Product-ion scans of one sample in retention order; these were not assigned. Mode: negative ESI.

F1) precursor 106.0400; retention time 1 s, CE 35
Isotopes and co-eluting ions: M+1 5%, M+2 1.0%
{64.0181, 11}; {65.0133, 14}; {79.0290, 1}; {106.0399, 100}

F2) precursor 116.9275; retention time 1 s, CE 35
{73.0283, 2}; {90.0086, 4}; {99.9246, 20}; {116.9274, 100}

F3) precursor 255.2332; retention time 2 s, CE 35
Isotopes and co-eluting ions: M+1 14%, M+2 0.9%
{255.2329, 100}

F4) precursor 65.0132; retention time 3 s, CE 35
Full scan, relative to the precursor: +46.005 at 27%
{64.0055, 3}; {64.9691, 1}; {65.0133, 100}

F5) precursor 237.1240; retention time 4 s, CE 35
{65.0133, 1}; {106.0399, 1}; {144.0558, 1}; {150.1278, 1}; {171.0671, 1}; {172.0628, 1}; {183.0671, 1}; {193.1341, 7}; {193.1588, 1}; {195.0673, 1}; {196.0624, 1}; {201.8949, 1}; {210.0782, 2}; {237.1243, 100}

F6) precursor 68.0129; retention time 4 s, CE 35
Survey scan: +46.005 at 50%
{50.0024, 41}; {65.9974, 4}; {68.0130, 100}

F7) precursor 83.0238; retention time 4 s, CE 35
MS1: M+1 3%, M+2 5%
{65.0133, 1}; {68.0004, 1}; {83.0239, 100}

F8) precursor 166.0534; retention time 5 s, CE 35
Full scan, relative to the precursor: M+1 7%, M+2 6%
{79.9562, 49}; {80.9640, 4}; {166.0536, 100}

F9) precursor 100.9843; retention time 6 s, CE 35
{56.9946, 59}; {58.0286, 33}; {60.9919, 33}; {74.9926, 100}; {83.0970, 24}; {84.9500, 34}

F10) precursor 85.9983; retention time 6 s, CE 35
{60.7631, 1}; {68.5718, 2}; {71.0821, 2}; {71.5186, 2}; {74.7086, 2}; {81.6028, 1}; {85.9984, 100}

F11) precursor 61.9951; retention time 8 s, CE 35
{61.9872, 100}; {61.9952, 28}

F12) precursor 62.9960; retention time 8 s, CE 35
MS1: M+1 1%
{62.9962, 100}

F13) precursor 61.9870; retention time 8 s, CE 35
{61.9872, 100}; {61.9952, 27}

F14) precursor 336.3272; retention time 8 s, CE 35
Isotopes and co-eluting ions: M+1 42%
{58.0287, 4}; {63.0635, 1}; {218.8024, 8}; {274.8814, 2}; {302.0353, 2}; {332.3100, 2}; {336.3274, 100}

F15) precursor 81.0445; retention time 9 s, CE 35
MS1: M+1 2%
{64.0180, 5}; {65.0133, 18}; {81.0446, 100}

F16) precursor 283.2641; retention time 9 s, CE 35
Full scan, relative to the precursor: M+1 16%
{218.2732, 1}; {283.2644, 100}

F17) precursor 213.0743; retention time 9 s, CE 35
{63.9613, 10}; {64.9691, 21}; {92.0494, 3}; {93.0528, 4}; {136.0429, 3}; {137.0466, 2}; {141.0007, 4}; {142.0043, 5}; {147.1000, 7}; {148.1123, 2}; {149.1157, 11}; {156.0116, 1}; {157.0154, 2}; {213.0782, 100}

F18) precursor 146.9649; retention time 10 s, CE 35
{51.9507, 1}; {61.9872, 100}; {65.0133, 4}; {79.8701, 1}; {82.0399, 2}; {91.0289, 2}; {95.0604, 1}; {105.0448, 7}; {106.0398, 3}; {119.0242, 4}; {120.0558, 4}; {124.1142, 1}; {132.0329, 1}; {140.1784, 1}

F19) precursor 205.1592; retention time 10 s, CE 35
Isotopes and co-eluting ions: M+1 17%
{56.9946, 7}; {59.9841, 1}; {72.9685, 1}; {79.9560, 1}; {125.8987, 1}; {166.0536, 5}; {189.1279, 1}; {205.1593, 100}

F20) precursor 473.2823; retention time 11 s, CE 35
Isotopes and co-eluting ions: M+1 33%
{205.1592, 7}; {273.8580, 1}; {457.2520, 4}; {473.2827, 100}

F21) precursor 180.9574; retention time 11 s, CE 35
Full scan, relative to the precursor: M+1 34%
{53.8958, 2}; {61.9872, 7}; {70.0936, 2}; {74.9926, 100}; {78.9177, 3}; {78.9578, 6}; {95.9748, 9}; {110.1048, 2}; {140.9646, 43}; {158.9755, 16}; {180.9574, 6}

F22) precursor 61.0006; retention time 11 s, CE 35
{60.9919, 100}

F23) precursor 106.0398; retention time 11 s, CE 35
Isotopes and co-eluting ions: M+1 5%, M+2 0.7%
{64.0181, 11}; {65.0133, 16}; {79.0290, 1}; {106.0399, 100}

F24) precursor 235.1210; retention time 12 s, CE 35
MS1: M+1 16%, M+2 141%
{63.9523, 1}; {148.0517, 1}; {177.0915, 32}; {190.0991, 2}; {203.0709, 1}; {207.1387, 4}; {216.1028, 1}; {217.0867, 5}; {217.1106, 5}; {218.0946, 14}; {220.0979, 6}; {220.1467, 2}; {223.2162, 1}; {235.1214, 100}

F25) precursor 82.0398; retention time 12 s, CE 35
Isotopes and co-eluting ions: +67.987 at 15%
{50.0190, 1}; {63.0668, 1}; {64.0180, 8}; {65.9973, 10}; {66.0086, 10}; {66.0167, 2}; {78.0957, 1}; {82.0398, 100}

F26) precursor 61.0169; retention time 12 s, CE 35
{60.9919, 100}

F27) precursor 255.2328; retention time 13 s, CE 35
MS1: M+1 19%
{255.2331, 100}

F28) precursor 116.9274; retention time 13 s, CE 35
{73.0283, 3}; {90.0086, 2}; {99.9246, 19}; {116.9274, 100}

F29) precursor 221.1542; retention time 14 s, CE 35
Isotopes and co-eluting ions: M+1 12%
{56.9946, 1}; {72.9685, 1}; {94.0608, 1}; {114.9368, 1}; {127.0752, 1}; {151.0755, 1}; {164.0836, 1}; {207.1385, 1}; {219.1281, 1}; {221.1544, 100}

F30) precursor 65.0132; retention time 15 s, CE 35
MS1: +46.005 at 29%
{64.0055, 3}; {64.9691, 1}; {65.0133, 100}

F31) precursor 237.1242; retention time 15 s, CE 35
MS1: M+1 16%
{53.0453, 1}; {149.8738, 1}; {150.1277, 1}; {157.0509, 1}; {183.0669, 1}; {193.1340, 8}; {210.0782, 2}; {237.1243, 100}

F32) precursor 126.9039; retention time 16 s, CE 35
{58.0287, 3}; {85.0395, 9}; {95.0400, 2}; {116.9885, 2}; {126.9040, 100}

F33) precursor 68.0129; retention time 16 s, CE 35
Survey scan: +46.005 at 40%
{50.0024, 35}; {57.0141, 1}; {65.9973, 3}; {68.0130, 100}

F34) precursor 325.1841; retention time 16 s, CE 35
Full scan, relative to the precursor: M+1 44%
{50.0493, 1}; {68.0504, 1}; {78.0906, 1}; {84.8859, 1}; {148.1902, 1}; {172.9935, 1}; {183.0115, 18}; {184.0193, 2}; {197.0274, 1}; {212.1073, 2}; {223.0898, 2}; {228.1913, 1}; {298.8503, 1}; {325.1845, 100}

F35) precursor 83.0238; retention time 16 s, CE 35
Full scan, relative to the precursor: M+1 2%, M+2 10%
{56.0004, 1}; {68.0004, 1}; {83.0239, 100}

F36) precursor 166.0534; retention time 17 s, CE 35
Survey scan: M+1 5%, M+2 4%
{79.9561, 46}; {80.9639, 4}; {166.0535, 100}

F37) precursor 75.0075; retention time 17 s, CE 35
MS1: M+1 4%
{59.9661, 14}; {60.8965, 3}; {62.2171, 3}; {63.2443, 3}; {68.6499, 4}; {75.0076, 100}

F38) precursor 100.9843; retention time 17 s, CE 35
{56.9946, 100}; {57.0333, 39}; {58.0286, 95}; {60.9919, 53}; {66.0618, 35}; {73.0280, 38}; {74.9927, 95}; {84.9501, 57}

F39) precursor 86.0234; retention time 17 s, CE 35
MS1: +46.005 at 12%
{54.4958, 6}; {63.4604, 7}; {65.7401, 8}; {65.9709, 8}; {78.3353, 7}; {84.3166, 7}; {86.0235, 100}

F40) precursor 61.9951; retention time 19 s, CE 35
{60.9919, 1}; {61.9872, 100}; {61.9952, 36}

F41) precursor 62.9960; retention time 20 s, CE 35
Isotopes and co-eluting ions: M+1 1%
{60.9919, 1}; {62.9961, 100}

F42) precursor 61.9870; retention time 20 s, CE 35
{60.9919, 1}; {61.9872, 100}; {61.9952, 35}

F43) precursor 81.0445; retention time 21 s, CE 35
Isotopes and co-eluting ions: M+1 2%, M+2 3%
{64.0181, 5}; {65.0133, 18}; {81.0447, 100}

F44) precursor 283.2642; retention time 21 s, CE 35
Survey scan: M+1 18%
{283.2644, 100}

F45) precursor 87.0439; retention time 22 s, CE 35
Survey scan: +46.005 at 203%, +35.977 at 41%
{50.1113, 4}; {51.8930, 4}; {55.8388, 4}; {56.7101, 4}; {58.5507, 4}; {62.3415, 4}; {63.7608, 4}; {66.5122, 4}; {69.7284, 5}; {87.0439, 100}

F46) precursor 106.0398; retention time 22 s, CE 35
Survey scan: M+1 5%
{64.0181, 11}; {65.0133, 14}; {79.0290, 1}; {106.0399, 100}

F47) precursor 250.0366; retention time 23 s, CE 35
{81.0246, 18}; {87.0707, 18}; {109.8830, 24}; {166.0536, 82}; {210.0748, 23}; {218.2748, 100}

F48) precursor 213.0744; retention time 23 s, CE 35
{63.9612, 10}; {64.9690, 20}; {92.0493, 3}; {93.0527, 3}; {136.0426, 3}; {137.0462, 2}; {141.0005, 4}; {142.0042, 4}; {147.0999, 7}; {148.1122, 1}; {149.1156, 12}; {156.0117, 1}; {157.0154, 2}; {213.0780, 100}

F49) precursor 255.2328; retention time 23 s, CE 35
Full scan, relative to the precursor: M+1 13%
{218.2153, 1}; {255.2329, 100}

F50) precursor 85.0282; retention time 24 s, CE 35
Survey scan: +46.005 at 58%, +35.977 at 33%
{84.9499, 73}; {84.9895, 10}; {85.0031, 14}; {85.0283, 100}; {85.0393, 13}

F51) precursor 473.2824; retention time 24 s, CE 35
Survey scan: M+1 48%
{65.8960, 1}; {67.0961, 1}; {89.8654, 1}; {99.1300, 1}; {188.1842, 1}; {190.2074, 1}; {194.2490, 1}; {205.1593, 7}; {263.1198, 1}; {392.3309, 1}; {410.1812, 1}; {457.2512, 4}; {473.2830, 100}

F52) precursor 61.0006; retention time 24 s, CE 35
{60.9919, 100}

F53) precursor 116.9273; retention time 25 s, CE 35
{73.0283, 4}; {90.0086, 2}; {99.9246, 19}; {116.9274, 100}

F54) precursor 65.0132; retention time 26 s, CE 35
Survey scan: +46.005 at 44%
{64.0055, 2}; {64.9690, 1}; {65.0133, 100}

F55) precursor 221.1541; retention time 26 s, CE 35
{56.9946, 1}; {59.9841, 1}; {81.9082, 1}; {114.9368, 1}; {124.9164, 1}; {127.0751, 1}; {136.9417, 1}; {164.0836, 1}; {207.1387, 2}; {221.1544, 100}

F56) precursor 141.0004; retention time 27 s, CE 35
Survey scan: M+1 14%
{55.0465, 4}; {55.9149, 4}; {61.9872, 4}; {63.9612, 37}; {66.0248, 5}; {74.9926, 100}; {141.0006, 23}

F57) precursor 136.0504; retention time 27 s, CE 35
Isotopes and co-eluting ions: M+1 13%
{63.9613, 23}; {65.0134, 30}; {66.0159, 19}; {67.0290, 28}; {77.0135, 22}; {91.9949, 17}; {96.0318, 32}; {97.0712, 15}; {106.0401, 24}; {109.0397, 21}; {118.0398, 26}; {122.0347, 19}; {136.0506, 100}

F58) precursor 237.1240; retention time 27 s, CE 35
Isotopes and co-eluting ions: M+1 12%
{76.9021, 1}; {126.9449, 1}; {150.1282, 1}; {150.8953, 1}; {155.0353, 1}; {170.9986, 1}; {171.0672, 1}; {183.0665, 1}; {193.1341, 6}; {195.0665, 1}; {196.0627, 1}; {196.9006, 1}; {210.0780, 1}; {237.1243, 100}

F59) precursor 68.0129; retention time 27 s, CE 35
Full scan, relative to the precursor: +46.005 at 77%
{50.0024, 36}; {65.9611, 1}; {65.9974, 5}; {68.0130, 100}

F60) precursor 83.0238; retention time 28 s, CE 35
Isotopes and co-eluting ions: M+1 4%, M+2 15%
{56.0004, 1}; {65.0133, 1}; {83.0239, 100}

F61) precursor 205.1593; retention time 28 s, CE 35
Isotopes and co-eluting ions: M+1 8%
{56.9946, 7}; {59.9841, 2}; {72.9685, 1}; {125.8987, 1}; {166.0536, 5}; {189.1280, 1}; {205.1593, 100}

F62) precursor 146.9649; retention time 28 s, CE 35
{61.9872, 100}; {65.0133, 3}; {65.9850, 2}; {79.9410, 2}; {82.0400, 2}; {92.0242, 2}; {100.1241, 1}; {105.0447, 5}; {106.0403, 2}; {119.0239, 2}; {120.0558, 3}; {121.8748, 2}

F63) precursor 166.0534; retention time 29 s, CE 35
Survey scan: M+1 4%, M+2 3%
{79.9562, 48}; {80.9640, 4}; {166.0535, 100}

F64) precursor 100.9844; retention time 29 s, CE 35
{56.9946, 75}; {58.0286, 63}; {60.9919, 46}; {74.9926, 100}; {84.0748, 27}; {84.9500, 36}

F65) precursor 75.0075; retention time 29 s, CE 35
{59.1897, 3}; {59.9661, 11}; {60.2988, 3}; {61.3865, 3}; {62.2613, 4}; {63.3063, 3}; {65.8662, 3}; {68.7694, 4}; {69.3494, 4}; {71.0307, 3}; {73.4618, 4}; {75.0075, 100}

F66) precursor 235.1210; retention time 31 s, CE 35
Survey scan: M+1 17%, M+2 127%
{149.0965, 1}; {177.0913, 32}; {190.0990, 2}; {203.0708, 2}; {207.1385, 4}; {216.1027, 1}; {217.0866, 4}; {217.1104, 5}; {218.0945, 14}; {220.0975, 5}; {220.1463, 2}; {235.1212, 100}

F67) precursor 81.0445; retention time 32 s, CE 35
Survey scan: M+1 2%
{64.0181, 5}; {65.0133, 18}; {81.0446, 100}

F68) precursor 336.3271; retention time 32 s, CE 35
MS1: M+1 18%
{58.0285, 3}; {80.0559, 2}; {85.8652, 1}; {118.0606, 2}; {147.8416, 1}; {252.0239, 1}; {336.3275, 100}

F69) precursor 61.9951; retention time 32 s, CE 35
{60.9919, 1}; {61.9872, 100}; {61.9952, 41}

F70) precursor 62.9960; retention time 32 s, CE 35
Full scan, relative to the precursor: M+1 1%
{60.9919, 1}; {62.9961, 100}

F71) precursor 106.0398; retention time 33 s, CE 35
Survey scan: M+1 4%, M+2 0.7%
{64.0180, 10}; {65.0133, 13}; {68.0866, 1}; {97.0545, 1}; {106.0399, 100}

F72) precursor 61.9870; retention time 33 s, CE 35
{60.9919, 1}; {61.9872, 100}; {61.9952, 41}

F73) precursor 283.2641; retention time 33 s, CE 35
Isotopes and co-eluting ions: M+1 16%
{283.2643, 100}

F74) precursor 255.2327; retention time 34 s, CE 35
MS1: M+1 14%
{255.2328, 100}

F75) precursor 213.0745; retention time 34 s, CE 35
{63.9612, 10}; {64.9690, 21}; {65.9684, 1}; {92.0493, 3}; {93.0527, 4}; {136.0428, 3}; {137.0462, 2}; {141.0005, 3}; {142.0041, 4}; {147.0999, 7}; {148.1122, 2}; {149.1155, 12}; {157.0154, 2}; {213.0780, 100}

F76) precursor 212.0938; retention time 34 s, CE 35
{63.9612, 46}; {64.9691, 100}; {92.0493, 28}; {93.0334, 4}; {134.0270, 3}; {136.0428, 22}; {141.0006, 40}; {146.0966, 34}; {148.1123, 57}; {156.0116, 17}

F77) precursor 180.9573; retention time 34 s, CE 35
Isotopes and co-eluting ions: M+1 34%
{54.0216, 2}; {61.9872, 3}; {74.9926, 100}; {80.9157, 5}; {95.9748, 5}; {108.9130, 2}; {110.0280, 2}; {140.9645, 45}; {158.9754, 14}; {180.9573, 5}

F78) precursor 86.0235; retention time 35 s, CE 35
{63.9410, 7}; {76.9529, 7}; {86.0235, 100}

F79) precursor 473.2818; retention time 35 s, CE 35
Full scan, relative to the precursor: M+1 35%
{66.0724, 1}; {74.9510, 1}; {75.0182, 1}; {94.0301, 1}; {166.0543, 1}; {205.1593, 8}; {205.7711, 1}; {211.0710, 1}; {273.9536, 1}; {311.1664, 1}; {450.7238, 1}; {453.8877, 1}; {457.2517, 4}; {473.2826, 100}

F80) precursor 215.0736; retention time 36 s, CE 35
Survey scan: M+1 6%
{65.9570, 11}; {66.9649, 22}; {92.0493, 3}; {93.0527, 4}; {138.0385, 3}; {139.0419, 2}; {142.9963, 4}; {143.9999, 5}; {144.0080, 5}; {147.0999, 8}; {149.1156, 14}; {158.0073, 2}; {159.0109, 2}; {215.0737, 100}

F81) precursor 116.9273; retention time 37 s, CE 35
{73.0283, 4}; {90.0086, 3}; {99.9246, 19}; {116.9274, 100}

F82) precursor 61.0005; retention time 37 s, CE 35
{60.9919, 100}

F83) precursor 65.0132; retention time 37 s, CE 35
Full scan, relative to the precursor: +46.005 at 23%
{63.9613, 1}; {64.0055, 3}; {64.9691, 1}; {65.0133, 100}

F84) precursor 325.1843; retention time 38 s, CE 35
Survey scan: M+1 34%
{61.9872, 1}; {178.9052, 1}; {183.0115, 16}; {184.0193, 3}; {187.9101, 1}; {205.8009, 1}; {227.0056, 1}; {325.1845, 100}

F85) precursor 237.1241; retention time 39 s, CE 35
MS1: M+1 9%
{124.0754, 1}; {150.1279, 1}; {193.1339, 6}; {210.0778, 1}; {237.1243, 100}

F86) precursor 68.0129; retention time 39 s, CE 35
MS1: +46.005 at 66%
{50.0024, 35}; {65.9973, 3}; {68.0130, 100}

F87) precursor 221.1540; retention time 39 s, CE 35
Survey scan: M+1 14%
{56.9946, 2}; {71.0489, 1}; {72.9686, 1}; {74.9052, 1}; {102.0062, 1}; {114.9367, 1}; {121.0286, 1}; {127.0752, 1}; {164.0835, 1}; {176.0261, 1}; {184.8657, 1}; {205.1225, 1}; {207.1385, 1}; {221.1544, 100}

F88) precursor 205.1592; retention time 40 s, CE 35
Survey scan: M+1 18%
{56.9946, 7}; {59.9841, 1}; {72.9686, 1}; {79.9560, 1}; {125.8987, 1}; {166.0535, 4}; {189.1281, 1}; {205.1593, 100}

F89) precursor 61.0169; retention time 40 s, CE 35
{60.9919, 100}

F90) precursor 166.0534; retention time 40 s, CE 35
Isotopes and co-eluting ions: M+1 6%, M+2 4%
{79.9562, 49}; {80.9640, 4}; {166.0536, 100}

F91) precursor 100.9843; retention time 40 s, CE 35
{56.9946, 88}; {58.0286, 74}; {60.9920, 45}; {74.8835, 43}; {74.9926, 100}; {84.9499, 50}

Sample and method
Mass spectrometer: Q Exactive
Sample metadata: material: standard mix of compounds in water; method: HILIC negative mode DDA; run type: standard; chromatography: HILIC; SeQuant ZIC- pHILIC (150 x 2.1mm,5um); sample source: Standards
Dataset: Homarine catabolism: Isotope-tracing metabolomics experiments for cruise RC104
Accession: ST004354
